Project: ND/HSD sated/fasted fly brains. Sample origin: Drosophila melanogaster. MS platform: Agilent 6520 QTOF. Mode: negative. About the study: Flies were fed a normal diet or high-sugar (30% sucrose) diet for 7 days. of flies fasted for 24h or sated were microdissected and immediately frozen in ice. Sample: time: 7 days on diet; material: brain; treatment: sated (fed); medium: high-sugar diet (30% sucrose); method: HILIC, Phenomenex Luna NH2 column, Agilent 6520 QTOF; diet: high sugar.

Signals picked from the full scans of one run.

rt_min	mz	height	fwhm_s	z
2.72	373.113	4.4e3	8	1
2.73	565.345	5.1e3	7	1
2.78	695.310	3.7e3	5	1
2.82	756.589	3.2e4	7	1
2.83	728.560	7.7e5	7	1
2.83	726.545	5.7e5	7	1
2.83	754.574	2.7e4	6	1
2.83	770.569	9.4e3	8	1
2.83	768.554	5.4e3	7	1
2.85	742.539	8.9e5	7	1
2.85	702.542	5.2e4	7	1
2.85	700.526	1.5e4	7	1
2.85	724.525	5.4e3	7	1
2.85	772.580	4.1e3	8	1
2.85	277.216	3.9e3	7	-
2.87	740.523	6.2e5	7	1
2.87	714.508	4.0e5	7	1
2.87	716.522	3.5e5	7	1
2.87	738.508	2.7e5	6	1
2.87	736.491	3.9e4	7	1
2.87	720.507	9.3e3	7	1
2.87	698.512	9.3e3	7	1
2.87	279.233	8.1e3	7	-
2.87	281.252	4.1e3	5	-
2.88	712.492	1.5e5	6	1
2.88	688.492	3.6e4	6	1
2.88	1040.040	3.4e4	4	1
2.88	119.036	2.5e4	4	1
2.88	710.475	8.5e3	7	1
2.88	734.475	5.2e3	7	1
2.88	1002.922	4.1e3	4	1
2.90	686.476	1.8e4	6	-
2.98	580.336	6.3e3	8	1
3.00	695.311	3.6e3	14	-
3.03	473.304	6.6e3	7	1
3.07	687.544	7.4e4	12	1
3.08	662.530	4.3e3	13	1
3.12	685.528	7.3e3	12	1
3.13	207.069	9.0e3	413	-
3.13	555.335	4.2e3	9	1
